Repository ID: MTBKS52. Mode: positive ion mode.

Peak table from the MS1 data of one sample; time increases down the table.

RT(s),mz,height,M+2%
265,235.179,4.6e1,-
265,1543.381,4.2e1,-
265,202.087,1.6e1,-
265,679.090,6.7e1,-
265,320.081,4.3e1,-
266,785.188,3.4e1,-
266,809.190,2.9e1,-
266,1574.396,2.8e1,-
266,1412.337,2.6e1,-
266,801.184,5.7e1,-
266,626.602,3.3e1,-
266,647.164,3.0e1,-
266,421.058,2.6e1,-
267,657.160,1.5e1,-
268,804.750,2.8e1,-
268,468.237,6.8e1,-
268,155.033,2.5e1,-
268,209.081,2.2e1,-
268,102.090,1.9e1,-
269,736.739,6.2e1,-
269,577.143,5.6e1,-
269,611.152,5.2e1,-
269,346.237,3.5e1,-
269,580.167,3.4e1,-
270,611.158,4.5e1,-
270,419.150,2.6e1,-
270,127.034,1.5e1,-
270,110.020,1.3e1,-
270,484.247,4.1e1,-
270,363.162,1.5e1,-
271,374.229,5.9e1,-
271,158.001,2.4e1,-
271,130.967,4.5e1,-
272,654.140,5.6e1,-
272,801.210,4.2e1,-
272,578.159,2.4e1,-
272,201.122,1.8e1,-
272,177.051,1.5e1,-
273,580.176,2.8e1,-
273,668.127,1.8e1,-
